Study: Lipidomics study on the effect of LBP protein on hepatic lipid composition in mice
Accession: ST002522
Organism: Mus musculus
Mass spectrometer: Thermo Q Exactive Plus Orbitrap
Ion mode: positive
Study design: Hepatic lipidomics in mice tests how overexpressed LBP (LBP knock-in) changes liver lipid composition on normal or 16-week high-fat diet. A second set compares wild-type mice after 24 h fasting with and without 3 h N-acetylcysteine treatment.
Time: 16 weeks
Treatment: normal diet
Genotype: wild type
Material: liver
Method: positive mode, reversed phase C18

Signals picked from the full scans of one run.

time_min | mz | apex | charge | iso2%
2.34 | 654.251 | 7.3e4 | - | -
2.36 | 666.438 | 2.5e5 | 1 | -
2.36 | 654.438 | 7.5e4 | - | -
2.39 | 526.317 | 6.1e5 | 1 | -
2.41 | 482.363 | 5.4e5 | 1 | 7
2.41 | 532.340 | 2.3e5 | 1 | -
2.41 | 636.427 | 8.3e4 | - | -
2.41 | 504.344 | 5.8e4 | - | -
2.43 | 506.327 | 7.3e4 | - | -
2.43 | 548.315 | 6.6e4 | - | -
2.43 | 570.284 | 6.1e4 | - | -
2.43 | 695.396 | 5.7e4 | - | -
2.45 | 438.300 | 9.4e4 | - | -
2.45 | 548.297 | 7.3e4 | - | -
2.50 | 264.962 | 8.5e4 | - | -
2.52 | 508.379 | 3.5e5 | 1 | -
2.55 | 364.218 | 1.5e5 | - | -
2.55 | 536.374 | 8.9e4 | - | -
2.57 | 263.238 | 3.2e5 | 1 | -
2.57 | 468.311 | 2.9e5 | 1 | -
2.57 | 245.228 | 8.9e4 | - | -
2.62 | 449.374 | 1.2e5 | 1 | -
2.64 | 650.443 | 9.6e5 | 1 | 9
2.64 | 881.762 | 1.7e5 | - | -
2.64 | 409.381 | 1.5e5 | - | -
2.64 | 902.821 | 1.2e5 | 1 | -
2.64 | 904.837 | 1.1e5 | 1 | -
2.64 | 879.746 | 1.1e5 | - | -
2.64 | 880.836 | 6.7e4 | - | -
2.64 | 850.789 | 5.9e4 | - | -
2.66 | 332.949 | 1.3e5 | - | -
2.66 | 672.426 | 8.7e4 | 1 | -
2.66 | 270.979 | 6.1e4 | - | -
2.76 | 358.369 | 4.7e5 | 1 | -
2.76 | 300.291 | 1.1e5 | - | -
2.76 | 848.774 | 5.9e4 | - | -
2.78 | 435.397 | 7.1e5 | 1 | -
2.78 | 491.363 | 2.7e5 | 1 | -
2.78 | 364.123 | 2.0e5 | - | -
2.78 | 498.466 | 1.4e5 | 1 | -
2.78 | 676.458 | 1.1e5 | - | -
2.78 | 512.456 | 8.9e4 | - | -
2.80 | 428.375 | 1.5e5 | 1 | -
2.80 | 638.406 | 7.2e4 | - | -
2.83 | 475.389 | 6.9e5 | 1 | -
2.83 | 497.445 | 6.2e4 | - | -
2.87 | 354.933 | 5.6e4 | - | -
2.90 | 614.344 | 5.5e5 | 1 | -
2.90 | 1069.721 | 1.6e5 | - | -
2.90 | 682.331 | 1.6e5 | - | -
2.90 | 604.315 | 9.1e4 | - | -
2.90 | 691.279 | 8.7e4 | - | -
2.90 | 388.307 | 5.9e4 | - | -
2.92 | 269.227 | 4.5e5 | 1 | -
2.92 | 411.396 | 3.4e5 | 1 | -
2.92 | 321.328 | 3.3e5 | 1 | -
2.92 | 744.302 | 1.7e5 | - | -
2.92 | 676.315 | 1.5e5 | 1 | -
2.92 | 630.310 | 1.5e5 | - | -
2.92 | 433.379 | 9.9e4 | - | -
2.92 | 398.376 | 9.6e4 | - | -
2.92 | 644.323 | 8.4e4 | - | -
2.92 | 543.347 | 7.6e4 | - | -
2.92 | 646.282 | 7.5e4 | - | -
2.92 | 687.284 | 7.3e4 | - | -
2.92 | 255.212 | 6.7e4 | - | -
2.92 | 688.287 | 6.6e4 | - | -
2.94 | 608.327 | 4.9e5 | 1 | -
2.94 | 286.230 | 1.9e5 | - | -
2.94 | 301.545 | 1.0e5 | - | -
2.94 | 624.299 | 9.7e4 | - | -
2.94 | 623.291 | 9.0e4 | - | -
2.94 | 666.307 | 7.9e4 | - | -
2.94 | 592.349 | 6.9e4 | - | -
2.94 | 584.476 | 6.0e4 | - | -
2.94 | 319.301 | 5.6e4 | - | -
2.96 | 608.394 | 8.9e4 | - | -
2.96 | 750.319 | 8.5e4 | - | -
2.96 | 313.202 | 7.4e4 | - | -
2.96 | 212.202 | 7.4e4 | - | -
2.96 | 395.365 | 6.4e4 | - | -
2.96 | 283.155 | 6.2e4 | - | -
2.96 | 339.254 | 6.0e4 | - | -
2.98 | 354.338 | 9.2e5 | 1 | -
2.98 | 376.320 | 8.5e5 | 1 | -
2.98 | 336.327 | 5.0e5 | 1 | -
2.98 | 399.396 | 3.7e5 | 1 | -
2.98 | 392.294 | 1.9e5 | 1 | -
2.98 | 371.103 | 1.0e5 | - | -
2.98 | 711.509 | 7.1e4 | 2 | -
3.01 | 550.389 | 8.1e5 | 1 | -
3.01 | 554.178 | 2.0e5 | 1 | 32
3.01 | 572.371 | 8.9e4 | - | -
3.01 | 298.348 | 7.6e4 | - | -
3.03 | 260.238 | 2.3e5 | - | -
3.03 | 622.411 | 1.5e5 | 1 | -
3.03 | 540.450 | 8.6e4 | - | -
3.03 | 297.291 | 6.6e4 | - | -
3.03 | 432.282 | 6.2e4 | - | -
3.05 | 689.497 | 1.0e5 | 2 | -
3.08 | 566.279 | 2.4e5 | 1 | -
3.08 | 656.250 | 1.3e5 | - | -
3.08 | 583.447 | 6.4e4 | - | -
3.08 | 662.267 | 5.9e4 | - | -
3.10 | 594.279 | 1.9e5 | - | -
3.10 | 464.316 | 1.5e5 | 1 | -
3.10 | 520.283 | 9.9e4 | - | -
3.10 | 963.646 | 9.0e4 | - | -
3.10 | 667.483 | 7.2e4 | 2 | -
3.10 | 284.332 | 5.7e4 | - | -
3.12 | 526.291 | 7.2e5 | 1 | -
3.12 | 588.262 | 2.6e5 | 1 | -
3.12 | 624.259 | 8.2e4 | - | -
3.12 | 350.256 | 7.9e4 | - | -
3.12 | 604.234 | 6.8e4 | - | -
3.12 | 724.237 | 6.5e4 | - | -
3.12 | 581.244 | 6.3e4 | - | -
3.12 | 603.227 | 6.2e4 | - | -
3.12 | 442.391 | 5.9e4 | - | -
3.12 | 455.308 | 5.8e4 | - | -
3.14 | 563.554 | 9.6e5 | 1 | 9
3.14 | 270.317 | 8.9e5 | 1 | -
3.14 | 645.470 | 1.1e5 | 2 | -
3.14 | 426.291 | 9.1e4 | - | -
3.14 | 542.265 | 6.7e4 | - | -
3.17 | 366.233 | 4.9e5 | 1 | -
3.17 | 265.254 | 3.1e5 | 1 | -
3.17 | 407.260 | 2.4e5 | - | -
3.17 | 441.256 | 1.3e5 | - | -
3.17 | 623.456 | 8.4e4 | - | -
3.19 | 382.205 | 9.3e4 | - | -
3.19 | 434.221 | 8.7e4 | - | -
3.19 | 502.209 | 5.7e4 | - | -
3.21 | 508.342 | 2.5e5 | 1 | -
3.21 | 282.299 | 7.7e4 | - | -
3.21 | 282.266 | 5.7e4 | - | -
3.23 | 304.262 | 2.4e5 | - | -
3.23 | 247.243 | 9.2e4 | - | -
3.23 | 601.443 | 5.8e4 | 2 | -
3.28 | 579.429 | 6.5e4 | - | -
3.32 | 431.386 | 7.4e5 | 1 | -
3.32 | 408.310 | 6.6e5 | 1 | -
3.32 | 424.284 | 2.3e5 | 1 | -
3.32 | 250.179 | 1.8e5 | - | -
3.35 | 228.197 | 7.3e5 | 1 | -
3.35 | 255.945 | 1.0e5 | - | -
3.35 | 227.213 | 1.0e5 | - | -
3.35 | 316.003 | 1.0e5 | - | -
3.35 | 211.170 | 6.3e4 | - | -
3.35 | 266.174 | 5.7e4 | - | -
3.37 | 226.181 | 8.6e4 | - | -
3.39 | 694.469 | 9.1e4 | - | -
3.42 | 298.312 | 2.0e5 | - | -
3.42 | 344.263 | 1.8e5 | - | -
3.44 | 345.265 | 1.1e5 | - | -
3.49 | 510.395 | 1.5e5 | 1 | -
3.53 | 538.390 | 5.5e5 | 1 | 7
3.63 | 430.367 | 1.3e5 | - | -
3.63 | 445.377 | 9.9e4 | - | -
3.63 | 342.964 | 7.1e4 | - | -
3.65 | 431.386 | 5.2e5 | 1 | -
3.65 | 408.310 | 3.5e5 | 1 | -
3.65 | 424.284 | 2.3e5 | 1 | -
3.65 | 244.192 | 1.8e5 | - | -
3.65 | 266.174 | 5.7e4 | - | -
3.67 | 228.197 | 5.5e5 | - | -
3.67 | 250.179 | 1.8e5 | - | -
3.67 | 296.972 | 1.2e5 | - | -
3.67 | 465.444 | 6.8e4 | - | -
3.74 | 312.944 | 6.9e4 | - | -
3.79 | 298.312 | 4.0e5 | 1 | -
3.81 | 678.475 | 2.7e5 | 1 | 20
3.88 | 491.460 | 2.3e5 | 1 | -
3.88 | 531.452 | 1.5e5 | 1 | -
3.98 | 503.419 | 6.7e4 | - | -
4.05 | 298.312 | 2.1e5 | 1 | -
4.09 | 903.825 | 5.7e4 | - | -
4.16 | 350.894 | 2.0e5 | - | -
4.16 | 316.310 | 6.7e4 | - | -
4.18 | 467.460 | 1.5e5 | 1 | -
4.18 | 486.870 | 7.5e4 | - | -
4.23 | 769.551 | 8.7e4 | 2 | -
4.23 | 791.564 | 6.7e4 | 2 | -
4.25 | 574.387 | 5.8e4 | - | -
4.28 | 552.405 | 6.2e5 | 1 | 6
4.28 | 439.428 | 3.1e5 | 1 | -
4.28 | 461.410 | 1.1e5 | 1 | -
4.28 | 267.919 | 6.2e4 | - | -
4.35 | 747.538 | 1.0e5 | 2 | -
4.37 | 725.525 | 1.4e5 | 2 | -
4.39 | 628.199 | 2.9e5 | 1 | 46
4.44 | 284.296 | 8.4e5 | 1 | -
4.44 | 703.512 | 1.8e5 | 2 | -
4.49 | 681.499 | 1.8e5 | - | -
4.49 | 288.270 | 5.7e4 | - | -
4.51 | 379.015 | 2.3e5 | - | -
4.53 | 425.916 | 7.5e4 | - | -
4.56 | 682.000 | 1.3e5 | 2 | -
4.58 | 510.358 | 1.1e5 | - | -
4.58 | 332.294 | 7.1e4 | - | -
